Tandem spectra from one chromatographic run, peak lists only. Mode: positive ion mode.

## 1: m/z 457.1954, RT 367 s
msms = {97.063: 14, 121.059: 20, 123.039: 26, 123.079: 20, 137.055: 17, 139.070: 15, 149.091: 8, 151.071: 10, 164.075: 8, 169.082: 8, 179.065: 10, 181.080: 9, 183.058: 8, 193.077: 9, 197.073: 17, 209.072: 20, 221.113: 8, 237.105: 12, 267.114: 8, 413.258: 100, 414.261: 39, 455.210: 8}

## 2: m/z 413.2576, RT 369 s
msms = {91.053: 7, 97.062: 9, 107.084: 9, 121.059: 7, 121.099: 6, 123.037: 12, 123.079: 9, 123.112: 7, 125.055: 6, 137.091: 7, 147.112: 9, 173.128: 5, 181.080: 12, 195.103: 9, 199.142: 6, 209.074: 18, 223.087: 8, 237.102: 7, 251.114: 9, 267.114: 9, 411.244: 10, 413.259: 100}

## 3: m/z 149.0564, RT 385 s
msms = {77.038: 37, 78.041: 4, 81.032: 6, 95.048: 15, 96.049: 3, 105.032: 100, 106.037: 12, 149.056: 23}

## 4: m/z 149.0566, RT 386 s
msms = {77.037: 34, 78.041: 3, 95.047: 14, 105.032: 100, 106.034: 6, 149.057: 17}

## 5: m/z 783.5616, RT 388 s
msms = {101.057: 6, 123.038: 14, 123.078: 7, 162.109: 11, 177.083: 8, 179.102: 7, 197.076: 8, 209.074: 8, 237.104: 9, 295.146: 7, 337.248: 24, 339.262: 13, 355.256: 94, 356.260: 22, 357.272: 100, 358.276: 19, 373.266: 53, 374.271: 14, 391.242: 7, 397.179: 7, 425.204: 9, 781.382: 7}

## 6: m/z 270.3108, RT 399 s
msms = {93.069: 1, 95.083: 1, 97.063: 1, 98.066: 1, 102.126: 3, 109.099: 1, 111.079: 1, 119.084: 1, 121.100: 1, 123.078: 1, 123.113: 1, 135.080: 1, 137.094: 1, 149.058: 1, 149.129: 1, 151.111: 1, 157.013: 1, 171.028: 1, 184.202: 3, 186.218: 30, 187.222: 5, 270.311: 100}

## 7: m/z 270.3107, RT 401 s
msms = {81.067: 1, 85.101: 1, 95.085: 1, 100.114: 1, 102.126: 4, 111.078: 1, 119.084: 1, 121.060: 1, 121.099: 1, 123.080: 2, 137.055: 1, 149.129: 1, 153.051: 1, 157.017: 1, 162.134: 1, 184.204: 1, 185.206: 1, 186.218: 28, 187.224: 3, 270.311: 100}

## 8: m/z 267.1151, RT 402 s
msms = {81.068: 12, 95.086: 17, 97.064: 20, 99.081: 11, 109.061: 18, 119.083: 20, 121.101: 14, 123.079: 64, 133.099: 20, 137.057: 11, 137.095: 14, 153.052: 16, 158.186: 12, 163.109: 16, 167.036: 16, 173.130: 10, 179.097: 14, 184.203: 18, 186.219: 100, 209.074: 27, 265.100: 15, 267.114: 17}

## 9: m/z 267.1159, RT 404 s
msms = {93.067: 12, 95.084: 23, 107.085: 13, 109.062: 15, 111.080: 17, 119.084: 26, 121.097: 17, 123.080: 50, 139.003: 12, 145.098: 13, 147.077: 13, 147.116: 19, 149.095: 32, 151.069: 16, 175.026: 13, 179.100: 16, 181.079: 16, 186.218: 100, 189.041: 23, 209.076: 41, 265.101: 14, 267.113: 16}

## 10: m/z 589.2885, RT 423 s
msms = {123.041: 23, 123.079: 11, 139.072: 11, 179.102: 10, 180.100: 45, 181.082: 15, 197.075: 22, 209.077: 15, 211.089: 13, 237.107: 14, 253.103: 16, 255.115: 12, 267.119: 12, 271.106: 9, 295.147: 14, 299.135: 100, 300.138: 19, 301.151: 21, 303.164: 23, 329.150: 15, 464.208: 12, 587.298: 13}

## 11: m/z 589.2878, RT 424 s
msms = {123.039: 6, 123.078: 4, 180.099: 51, 181.080: 4, 181.102: 5, 195.096: 3, 197.078: 4, 209.074: 4, 255.116: 3, 267.117: 4, 295.142: 3, 299.135: 33, 300.138: 4, 301.149: 100, 302.154: 18, 303.166: 25, 304.166: 3, 329.153: 3, 343.165: 4, 466.226: 13, 467.231: 4, 589.294: 3}

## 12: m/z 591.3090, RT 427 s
msms = {124.074: 3, 180.099: 38, 181.102: 5, 299.134: 5, 301.150: 100, 302.153: 20, 303.165: 17, 304.169: 4, 466.227: 10, 467.230: 4}

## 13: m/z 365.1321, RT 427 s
msms = {107.086: 6, 109.099: 11, 121.098: 9, 122.107: 7, 123.039: 12, 123.076: 14, 135.076: 6, 139.078: 6, 157.013: 8, 161.092: 7, 175.028: 7, 179.064: 9, 191.065: 9, 205.127: 6, 209.077: 13, 237.106: 22, 307.150: 7, 347.176: 9, 363.178: 13, 363.219: 10, 363.246: 15, 365.131: 100}

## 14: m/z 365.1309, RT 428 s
msms = {81.069: 4, 97.063: 4, 105.030: 8, 107.084: 5, 109.099: 5, 115.076: 4, 123.041: 7, 123.078: 12, 123.113: 6, 157.015: 9, 159.044: 4, 179.101: 6, 191.064: 9, 193.081: 7, 203.063: 4, 209.077: 5, 243.093: 8, 253.098: 5, 307.149: 5, 363.172: 4, 363.219: 8, 365.130: 100}

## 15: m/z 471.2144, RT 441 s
msms = {97.063: 20, 121.059: 23, 123.040: 100, 123.079: 57, 137.054: 24, 139.075: 19, 141.091: 19, 155.009: 46, 175.028: 24, 181.081: 64, 193.081: 33, 197.075: 36, 207.094: 18, 209.077: 96, 223.090: 29, 251.086: 19, 255.118: 40, 267.117: 49, 271.110: 22, 281.131: 18, 283.114: 33, 468.292: 20}

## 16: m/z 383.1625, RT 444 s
msms = {93.068: 37, 119.085: 46, 121.061: 64, 121.098: 39, 123.039: 84, 123.079: 69, 135.077: 42, 135.115: 43, 137.054: 37, 139.004: 71, 151.074: 40, 163.072: 45, 163.111: 35, 164.078: 47, 179.064: 43, 181.081: 61, 193.080: 38, 209.075: 100, 223.090: 60, 255.120: 57, 267.114: 47, 381.185: 52}

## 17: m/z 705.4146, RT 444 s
msms = {97.063: 4, 123.042: 15, 133.084: 12, 137.056: 8, 166.087: 4, 177.111: 6, 181.082: 7, 197.076: 11, 209.080: 5, 211.091: 8, 223.091: 4, 237.109: 5, 251.121: 4, 255.118: 5, 271.117: 5, 313.157: 4, 329.156: 4, 367.173: 5, 369.181: 4, 385.179: 4, 703.341: 5, 705.413: 100}

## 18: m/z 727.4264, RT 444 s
msms = {89.060: 13, 97.063: 9, 123.040: 26, 123.079: 11, 133.084: 16, 137.057: 13, 181.080: 23, 195.095: 15, 209.076: 15, 211.091: 9, 223.089: 10, 237.107: 15, 255.117: 12, 267.114: 9, 295.148: 9, 323.147: 12, 325.170: 9, 351.139: 8, 353.154: 10, 385.182: 9, 399.195: 9, 727.428: 100}

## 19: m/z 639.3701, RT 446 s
msms = {89.059: 9, 121.064: 10, 123.039: 22, 123.078: 12, 137.055: 19, 163.070: 11, 177.088: 14, 179.066: 10, 179.104: 12, 181.081: 16, 197.077: 24, 209.076: 21, 211.095: 9, 237.107: 16, 251.121: 13, 253.100: 10, 277.140: 10, 293.133: 12, 295.147: 16, 341.154: 15, 351.174: 10, 639.372: 100}

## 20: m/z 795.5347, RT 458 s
msms = {121.061: 3, 123.040: 6, 123.082: 3, 133.086: 4, 137.056: 5, 139.070: 3, 181.078: 4, 197.078: 5, 209.076: 6, 211.090: 4, 221.111: 3, 223.091: 3, 237.106: 3, 251.084: 3, 253.102: 3, 255.118: 3, 265.104: 3, 267.118: 3, 279.155: 3, 403.184: 3, 413.180: 3, 795.538: 100}

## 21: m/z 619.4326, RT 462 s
msms = {123.041: 4, 139.072: 2, 165.051: 2, 177.087: 2, 177.123: 2, 197.076: 3, 209.077: 2, 239.125: 2, 289.941: 2, 295.149: 2, 329.155: 4, 351.955: 2, 393.966: 6, 395.960: 2, 413.970: 3, 415.967: 2, 455.984: 3, 475.988: 4, 477.991: 5, 540.002: 19, 558.008: 8, 619.433: 100}

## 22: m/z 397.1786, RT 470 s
msms = {109.065: 23, 109.099: 40, 121.061: 16, 123.042: 26, 123.078: 57, 137.095: 26, 137.131: 16, 139.073: 26, 149.131: 18, 159.116: 16, 181.082: 28, 193.080: 27, 195.099: 18, 197.079: 18, 197.119: 16, 207.096: 31, 209.076: 100, 223.092: 27, 237.110: 24, 239.088: 16, 251.123: 18, 267.121: 24}

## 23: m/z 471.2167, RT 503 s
msms = {119.083: 13, 123.040: 41, 123.079: 29, 135.080: 15, 137.057: 16, 139.075: 18, 165.051: 21, 181.082: 26, 197.074: 20, 207.097: 16, 209.076: 42, 221.112: 14, 223.095: 19, 237.109: 19, 237.146: 13, 251.046: 100, 251.086: 16, 255.118: 17, 267.118: 30, 307.107: 83, 363.169: 71, 469.234: 18}

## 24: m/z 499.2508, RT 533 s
msms = {123.041: 100, 123.080: 32, 137.057: 46, 177.088: 18, 179.067: 24, 181.084: 42, 183.062: 24, 193.084: 25, 195.098: 37, 197.077: 32, 209.078: 66, 223.094: 37, 235.130: 25, 237.109: 56, 239.124: 18, 249.108: 23, 251.090: 19, 251.122: 20, 255.120: 36, 267.118: 38, 295.154: 24, 309.172: 18}

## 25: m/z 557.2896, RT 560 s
msms = {123.041: 77, 123.080: 36, 137.056: 35, 181.082: 100, 193.083: 23, 195.099: 62, 197.076: 30, 209.078: 32, 221.114: 24, 223.094: 27, 235.129: 36, 237.109: 43, 251.125: 24, 253.104: 28, 255.120: 38, 267.121: 26, 281.134: 23, 295.150: 29, 311.142: 36, 313.158: 38, 329.156: 33, 555.280: 22}

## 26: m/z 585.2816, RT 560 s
msms = {123.041: 58, 137.057: 44, 165.089: 22, 181.082: 47, 183.060: 21, 193.084: 27, 195.098: 24, 197.078: 42, 209.078: 62, 223.094: 23, 237.111: 42, 255.121: 31, 267.119: 36, 295.150: 32, 299.140: 100, 300.142: 22, 311.148: 38, 313.159: 28, 323.142: 26, 325.163: 23, 329.156: 41, 341.158: 38}

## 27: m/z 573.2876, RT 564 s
msms = {123.041: 100, 123.079: 23, 137.056: 44, 181.083: 65, 183.063: 21, 193.084: 19, 195.099: 41, 197.077: 45, 209.078: 29, 223.093: 23, 237.110: 45, 239.126: 19, 251.126: 34, 253.106: 21, 253.140: 21, 255.120: 52, 267.119: 26, 295.148: 19, 313.163: 25, 329.157: 56, 571.283: 22, 571.433: 22}

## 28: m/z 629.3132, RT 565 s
msms = {123.041: 56, 137.056: 78, 177.088: 26, 181.085: 75, 183.059: 32, 193.083: 29, 195.098: 60, 197.078: 69, 209.079: 45, 211.092: 42, 223.093: 29, 237.110: 51, 253.103: 29, 255.119: 43, 295.151: 35, 309.131: 26, 311.145: 42, 313.164: 30, 323.149: 29, 325.161: 43, 329.155: 100, 341.156: 40}

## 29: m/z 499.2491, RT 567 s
msms = {123.042: 92, 123.079: 32, 137.057: 47, 137.097: 25, 177.089: 29, 181.083: 100, 183.061: 26, 193.084: 39, 195.099: 47, 197.078: 37, 209.077: 34, 223.095: 29, 235.131: 36, 237.109: 70, 251.126: 33, 253.102: 30, 255.121: 46, 267.122: 27, 295.150: 42, 311.146: 25, 497.234: 23, 497.266: 26}

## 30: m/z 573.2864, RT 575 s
msms = {123.042: 100, 123.080: 27, 137.056: 31, 181.084: 51, 183.063: 32, 193.083: 28, 195.098: 47, 197.078: 68, 221.114: 20, 223.097: 21, 237.110: 46, 251.089: 20, 251.127: 20, 255.119: 49, 267.120: 23, 269.136: 23, 309.166: 21, 311.144: 25, 313.162: 25, 329.156: 63, 571.302: 25, 571.467: 36}

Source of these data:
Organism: Homo sapiens
MS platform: maXis
Preparation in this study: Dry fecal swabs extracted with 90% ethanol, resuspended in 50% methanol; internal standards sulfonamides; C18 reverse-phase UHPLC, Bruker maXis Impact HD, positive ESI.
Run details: extract: 90% ethanol, resuspended in 50% methanol; method: C18 RP-UHPLC, positive ESI, Bruker maXis Impact HD; material: feces (swab extract)
Project: feeding study
